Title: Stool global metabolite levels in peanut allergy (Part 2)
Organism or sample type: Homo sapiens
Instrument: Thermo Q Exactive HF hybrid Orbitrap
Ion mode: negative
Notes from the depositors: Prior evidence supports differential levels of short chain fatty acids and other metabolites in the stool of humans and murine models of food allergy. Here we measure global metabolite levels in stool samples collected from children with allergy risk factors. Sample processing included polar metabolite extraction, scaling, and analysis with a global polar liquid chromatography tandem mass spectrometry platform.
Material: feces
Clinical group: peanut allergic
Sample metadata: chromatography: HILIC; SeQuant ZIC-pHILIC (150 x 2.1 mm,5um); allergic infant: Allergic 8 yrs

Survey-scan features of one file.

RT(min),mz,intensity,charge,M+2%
2.17,103.9980,5.8e4,-,-
2.19,91.0388,4.7e4,-,-
2.21,162.9595,1.8e5,-,-
2.21,172.9573,5.1e4,-,-
2.30,184.9674,1.6e5,-,-
2.30,90.9703,7.4e4,-,-
2.32,92.0206,8.4e4,-,-
2.37,116.9276,4.6e4,-,-
2.39,169.0976,4.8e4,-,-
2.41,80.0106,8.8e4,-,-
2.48,114.9353,4.7e4,-,-
2.48,101.9799,4.5e4,-,-
2.52,123.9012,4.5e4,-,-
2.56,74.9896,7.6e4,-,-
2.56,105.9350,4.5e4,-,-
2.61,106.0401,8.7e4,-,-
2.70,280.1242,1.6e5,2,-
2.70,653.5143,4.6e4,1,-
2.73,557.4576,8.4e4,1,-
2.73,279.7348,8.2e4,-,-
2.73,655.5310,5.1e4,1,-
2.75,307.1297,2.6e5,2,-
2.75,541.3203,1.7e5,1,-
2.75,300.1399,1.4e5,-,-
2.75,310.1350,1.2e5,-,-
2.75,373.1690,1.1e5,1,-
2.75,294.6193,9.0e4,-,-
2.75,286.2408,7.7e4,2,-
2.75,239.0595,7.0e4,-,-
2.75,481.2992,6.8e4,-,-
2.75,527.3044,6.4e4,-,-
2.75,98.0238,5.6e4,-,-
2.78,265.1479,1.6e5,-,-
2.78,483.2424,1.6e5,1,-
2.78,557.3155,1.1e5,1,-
2.78,288.1222,8.8e4,2,-
2.78,293.1324,8.8e4,2,-
2.78,286.2225,8.4e4,-,-
2.78,165.0402,8.3e4,-,-
2.78,295.1113,7.7e4,-,-
2.78,321.1740,4.7e4,-,-
2.78,309.2799,4.7e4,-,-
2.80,497.2941,1.6e5,1,-
2.80,555.2996,1.3e5,1,-
2.80,314.1193,1.0e5,2,-
2.80,309.1272,1.0e5,2,-
2.80,269.2486,1.0e5,-,-
2.80,559.3307,7.6e4,-,-
2.80,183.0105,7.3e4,-,-
2.80,497.2575,7.3e4,-,-
2.80,387.1844,7.2e4,-,-
2.80,359.1528,6.5e4,-,-
2.80,395.1896,6.3e4,-,-
2.80,114.9354,6.2e4,-,-
2.80,322.1169,5.7e4,-,-
2.80,287.2297,5.0e4,-,-
2.80,318.1319,4.8e4,-,-
2.80,337.1849,4.6e4,-,-
2.80,585.3290,4.6e4,-,-
2.80,239.1018,4.6e4,-,-
2.80,302.1282,4.5e4,-,-
2.83,397.2052,1.2e5,1,-
2.83,309.1531,1.0e5,-,-
2.83,411.1842,9.6e4,-,-
2.83,323.1689,7.7e4,-,-
2.83,270.1382,7.3e4,-,-
2.83,311.2665,5.5e4,-,-
2.83,309.1456,5.0e4,-,-
2.83,92.0206,5.0e4,-,-
2.83,317.1430,4.9e4,2,-
2.83,495.2783,4.5e4,-,-
2.87,305.1759,2.9e5,1,-
2.87,535.3099,2.1e5,1,-
2.87,367.1580,2.1e5,1,-
2.87,537.3254,1.3e5,1,-
2.87,443.2470,1.2e5,1,-
2.87,296.1195,8.0e4,-,-
2.87,260.1250,6.7e4,-,-
2.87,511.2735,6.6e4,-,-
2.87,247.1175,6.5e4,-,-
2.87,523.3099,6.4e4,-,-
2.87,539.3048,4.8e4,-,-
2.87,553.2843,4.6e4,-,-
2.89,253.2172,2.6e5,-,-
2.89,249.1147,2.3e5,2,-
2.89,369.1739,2.2e5,1,-
2.89,356.1170,1.5e5,-,-
2.89,254.1888,1.4e5,-,-
2.89,257.1306,1.1e5,-,-
2.89,507.3682,1.1e5,1,-
2.89,280.6214,9.7e4,-,-
2.89,239.2017,9.0e4,-,-
2.89,499.3098,8.8e4,-,-
2.89,289.1809,8.6e4,-,-
2.89,268.1230,8.4e4,-,-
2.89,374.2455,7.9e4,-,-
2.89,383.1531,7.7e4,-,-
2.89,321.2431,7.7e4,-,-
2.89,611.2884,7.7e4,-,-
2.89,316.1168,7.2e4,-,-
2.89,399.2210,7.2e4,-,-
2.89,391.0859,6.8e4,-,-
2.89,323.1245,6.7e4,-,-
2.89,317.0665,6.2e4,-,-
2.89,281.1220,6.1e4,-,-
2.89,371.1899,5.3e4,-,-
2.89,539.2678,5.1e4,-,-
2.89,555.3359,5.0e4,-,-
2.89,285.2440,5.0e4,-,-
2.89,378.1015,5.0e4,-,-
2.89,543.2990,5.0e4,-,-
2.89,325.1405,4.4e4,-,-
2.92,225.1859,2.8e5,1,-
2.92,229.0537,1.8e5,-,-
2.92,513.2888,1.7e5,1,-
2.92,230.1596,1.7e5,2,-
2.92,303.1967,1.2e5,-,-
2.92,319.2278,1.0e5,-,-
2.92,279.6140,5.9e4,-,-
2.92,262.1405,5.9e4,-,-
2.92,218.1596,5.8e4,-,-
2.92,244.1754,5.5e4,-,-
2.92,214.1119,5.1e4,-,-
2.92,87.0441,5.0e4,-,-
2.92,123.9013,4.8e4,-,-
2.94,515.3047,3.1e5,1,-
2.94,323.1862,2.5e5,-,-
2.94,479.3377,2.0e5,1,-
2.94,239.1199,2.0e5,2,-
2.94,377.0696,2.0e5,-,-
2.94,293.1759,1.8e5,-,-
2.94,256.1228,1.7e5,-,-
2.94,269.2124,1.3e5,-,-
2.94,553.3206,1.3e5,1,-
2.94,239.0852,1.2e5,1,-
2.94,301.1660,1.2e5,-,-
2.94,481.3534,1.0e5,-,-
2.94,571.2942,6.6e4,-,-
2.94,289.2095,6.3e4,-,-
2.94,199.1192,6.2e4,-,-
2.94,333.2065,6.0e4,-,-
2.94,461.3273,5.7e4,-,-
2.94,101.0600,5.6e4,-,-
2.94,303.2327,5.5e4,-,-
2.94,243.1675,5.0e4,-,-
2.94,352.0860,4.9e4,-,-
2.94,347.2228,4.8e4,-,-
2.94,541.2842,4.7e4,-,-
2.94,226.0503,4.6e4,-,-
2.94,555.2626,4.6e4,-,-
2.94,549.2891,4.5e4,-,-
2.94,573.3101,4.4e4,-,-
2.97,335.2228,2.7e5,1,-
2.97,213.1856,2.3e5,-,-
2.97,285.1437,2.1e5,2,-
2.97,227.1101,2.1e5,2,-
2.97,266.1886,1.9e5,2,-
2.97,337.2381,1.9e5,1,-
2.97,385.1681,1.7e5,-,-
2.97,254.6227,1.5e5,-,-
2.97,197.1544,1.4e5,-,-
2.97,413.2005,1.3e5,1,-
2.97,265.1809,9.6e4,-,-
2.97,227.1649,8.1e4,-,-
2.97,433.2959,7.6e4,1,-
2.97,235.1699,6.7e4,-,-
2.97,231.1675,6.1e4,-,-
2.97,246.1278,6.0e4,-,-
2.97,569.3148,5.5e4,-,-
2.97,254.6906,5.2e4,-,-
2.97,267.6983,5.1e4,-,-
2.97,312.0373,4.9e4,-,-
2.97,239.0751,4.8e4,-,-
3.00,254.1252,2.2e5,2,-
3.00,415.2160,1.4e5,-,-
3.00,505.3531,1.3e5,-,-
3.00,204.1439,1.2e5,-,-
3.00,275.6956,1.2e5,-,-
3.00,241.1807,1.1e5,-,-
3.00,228.1177,1.1e5,-,-
3.00,265.1083,1.1e5,-,-
3.00,238.5790,9.2e4,-,-
3.00,216.1440,8.9e4,-,-
3.00,262.6876,7.5e4,-,-
3.00,261.1329,7.1e4,-,-
3.00,243.1967,6.6e4,-,-
3.00,270.1387,6.5e4,-,-
3.00,226.1735,6.2e4,-,-
3.00,551.3955,5.2e4,-,-
3.00,345.1193,5.1e4,-,-
3.00,385.2594,4.8e4,-,-
3.00,187.1336,4.8e4,-,-
3.00,409.2959,4.7e4,-,-
3.00,288.2020,4.6e4,-,-
3.00,227.1815,4.5e4,-,-
3.00,331.1912,4.4e4,-,-
3.00,627.2845,4.4e4,-,-
3.02,453.2317,2.3e5,1,-
3.02,345.1012,1.9e5,-,-
3.02,232.1119,9.4e4,-,-
3.02,203.1359,9.2e4,-,-
3.02,286.0907,5.1e4,-,-
3.04,427.1796,3.1e5,1,-
3.04,255.6308,2.9e5,-,-
3.04,393.1013,2.4e5,-,-
3.04,316.6361,1.9e5,-,-
3.04,274.1863,1.9e5,-,-
3.04,169.1229,1.9e5,-,-
3.04,185.1543,1.4e5,-,-
3.04,477.3217,1.4e5,1,-
3.04,255.6350,1.0e5,-,-
3.04,319.1913,9.3e4,-,-
3.04,217.1518,9.2e4,-,-
3.04,311.1862,8.1e4,-,-
3.04,115.0756,7.8e4,-,-
3.04,423.0030,7.3e4,-,-
3.04,224.0964,7.2e4,-,-
3.04,455.2073,7.0e4,-,-
3.04,345.2104,6.7e4,-,-
3.04,529.2843,6.3e4,-,-
3.04,525.3795,5.7e4,-,-
3.04,277.1286,5.1e4,-,-
3.04,549.3789,5.0e4,-,-
3.04,267.6758,4.8e4,-,-
3.04,297.2068,4.7e4,-,-
3.04,320.2283,4.5e4,-,-
3.07,275.1942,2.3e5,-,-
3.07,262.1863,2.1e5,-,-
3.07,455.2473,1.6e5,1,-
3.07,298.1448,1.6e5,-,-
3.07,251.1652,1.6e5,2,-
3.07,373.2745,1.5e5,1,-
3.07,393.0652,1.4e5,-,-
3.07,453.3223,1.1e5,-,-
3.07,324.2178,1.0e5,-,-
3.07,96.9688,1.0e5,-,-
3.07,263.0232,1.0e5,-,-
3.07,276.1568,9.4e4,-,-
3.07,215.1650,9.2e4,-,-
3.07,531.2989,9.2e4,1,-
3.07,276.2019,9.0e4,-,-
3.07,359.1897,8.3e4,-,-
3.07,266.6061,7.6e4,-,-
3.07,413.1633,7.0e4,-,-
3.07,307.1189,7.0e4,-,-
3.07,269.1305,6.9e4,-,-
3.07,343.2023,6.5e4,-,-
3.07,232.1573,6.0e4,-,-
3.07,171.0978,5.2e4,-,-
3.07,545.3139,4.8e4,-,-
3.07,196.0938,4.7e4,-,-
3.07,321.2073,4.4e4,-,-
3.09,262.1451,2.4e5,1,-
3.09,179.0908,2.3e5,-,-
3.09,387.2540,2.1e5,1,-
3.09,345.2183,1.7e5,-,-
3.09,335.1863,1.3e5,-,-
3.09,235.1337,9.6e4,-,-
3.09,281.1308,7.8e4,-,-
3.09,285.2073,7.5e4,-,-
3.09,256.1408,7.1e4,-,-
3.09,377.2971,7.0e4,-,-
3.09,167.1073,6.4e4,-,-
3.13,523.3637,1.4e5,-,-
3.13,429.1952,8.8e4,-,-
3.13,256.1321,8.8e4,-,-
3.13,278.1360,8.7e4,-,-
3.13,203.1362,7.9e4,-,-
3.13,206.5796,7.5e4,-,-
3.13,312.1308,7.0e4,-,-
3.13,229.1518,5.9e4,-,-
3.13,395.1162,5.4e4,-,-
3.15,244.1012,8.8e4,-,-
3.15,280.1014,7.0e4,-,-
3.15,178.0175,5.3e4,-,-
3.18,261.6800,1.9e5,-,-
3.18,205.0702,1.8e5,-,-
3.18,232.0105,8.5e4,-,-
3.18,509.1598,7.7e4,-,-
3.18,214.1020,5.3e4,-,-
3.20,265.9985,2.7e5,-,-
3.20,248.1293,2.6e5,-,-
3.20,155.1071,2.5e5,-,-
3.20,264.0370,2.4e5,-,-
3.20,296.0454,2.4e5,-,-
3.20,418.2133,2.3e5,-,-
3.20,187.0881,2.1e5,-,-
3.20,165.0404,2.0e5,-,-
3.20,275.6323,1.8e5,-,-
3.20,451.3062,1.4e5,-,-
3.20,342.2396,1.4e5,-,-
3.20,235.1624,1.1e5,-,-
3.20,427.2162,1.1e5,-,-
3.20,238.6588,9.6e4,-,-
3.20,567.2997,9.4e4,-,-
3.20,273.1785,8.7e4,-,-
3.20,249.1781,8.7e4,-,-
3.20,276.1465,8.5e4,-,-
3.20,555.3533,7.9e4,-,-
3.20,240.1096,7.7e4,-,-
3.20,196.1281,7.7e4,-,-
3.20,284.1994,7.6e4,-,-
3.20,267.1237,7.4e4,-,-
3.20,276.1385,6.2e4,-,-
3.20,87.0441,5.4e4,-,-
3.20,349.2022,5.4e4,-,-
3.20,208.1115,5.1e4,-,-
3.20,257.0821,5.1e4,-,-
3.20,291.1252,4.8e4,-,-
3.20,387.1847,4.6e4,-,-
3.20,209.1181,4.5e4,-,-
3.20,357.2647,4.5e4,-,-
3.20,448.3160,4.4e4,-,-
3.22,353.2333,2.7e5,1,-
3.22,551.3048,2.7e5,-,-
3.22,224.1416,2.2e5,-,-
3.22,287.2228,1.6e5,-,-
3.22,283.1913,1.5e5,-,-
3.22,177.1203,1.5e5,-,-
3.22,165.9785,1.1e5,-,-
3.22,355.2488,1.1e5,-,-
3.22,285.1822,1.0e5,-,-
3.22,375.1848,9.7e4,-,-
3.22,443.2190,9.5e4,-,-
3.22,262.1227,9.2e4,-,-
3.22,471.3477,8.1e4,-,-
3.22,475.3066,7.9e4,-,-
3.22,298.1163,7.4e4,-,-
3.22,270.1200,7.4e4,-,-
3.22,290.1169,7.2e4,-,-
3.22,535.3274,7.1e4,-,-
3.22,443.1744,7.1e4,-,-
3.22,182.0088,6.2e4,-,-
3.22,284.1541,5.7e4,-,-
3.22,411.1480,5.4e4,-,-
3.22,244.1394,5.0e4,-,-
3.22,494.3207,4.9e4,-,-
3.26,263.1303,2.7e5,-,-
3.26,281.1391,1.4e5,-,-
3.26,497.3491,1.3e5,-,-
3.26,271.0282,1.2e5,-,-
3.26,253.5704,1.1e5,-,-
3.26,232.0938,1.1e5,-,-
3.26,270.1835,1.0e5,-,-
3.26,281.1760,9.5e4,-,-
3.26,372.2749,9.1e4,-,-
3.26,227.0922,8.4e4,-,-
3.26,287.6120,8.1e4,-,-
3.26,441.2029,7.9e4,-,-
3.26,519.3322,7.7e4,-,-
3.26,154.0990,6.6e4,-,-
3.26,433.3315,6.3e4,-,-
3.26,381.2646,5.5e4,-,-
3.26,424.2788,5.2e4,-,-
3.26,507.3326,4.7e4,-,-
3.28,212.0961,2.8e5,-,-
3.28,276.1603,2.7e5,-,-
3.28,245.0487,2.5e5,-,-
3.28,447.3117,2.4e5,-,-
3.28,425.2909,2.2e5,1,-
3.28,237.1493,2.1e5,2,-
3.28,435.2747,1.9e5,-,-
3.28,244.0645,1.9e5,-,-
3.28,191.0708,1.8e5,-,-
3.28,223.1334,1.5e5,-,-
3.28,477.2593,1.5e5,-,-
3.28,213.1492,1.5e5,-,-
3.28,521.3486,1.4e5,1,-
3.28,200.0597,1.4e5,-,-
3.28,315.1602,1.4e5,-,-
3.28,106.0400,1.3e5,-,-
3.28,224.6431,1.2e5,-,-
3.28,401.1277,1.2e5,-,-
3.28,223.1813,1.2e5,-,-
3.28,587.2882,1.1e5,-,-
3.28,282.1834,1.1e5,-,-
3.28,781.5616,1.0e5,-,-
3.28,439.1869,1.0e5,-,-
3.28,485.3268,1.0e5,-,-
3.28,479.1492,9.5e4,-,-
3.28,461.2909,9.3e4,-,-
3.28,209.1361,9.1e4,-,-
3.28,236.1418,8.5e4,-,-
3.28,210.1133,8.4e4,-,-
3.28,353.1166,7.9e4,-,-
3.28,541.3742,7.4e4,-,-
3.28,200.0961,6.6e4,-,-
3.28,367.2490,6.5e4,-,-
3.28,195.1204,6.2e4,-,-
3.31,186.9597,2.6e5,-,-
3.31,595.3515,2.6e5,1,-
3.31,199.0879,2.4e5,-,-
3.31,445.1906,2.2e5,-,-
3.31,264.1382,1.6e5,-,-
3.31,403.2495,1.6e5,-,-
3.31,232.1008,1.5e5,-,-
3.31,395.1973,1.4e5,-,-
3.31,167.0377,1.1e5,-,-
3.31,268.1411,1.1e5,-,-
3.31,211.6352,1.0e5,-,-
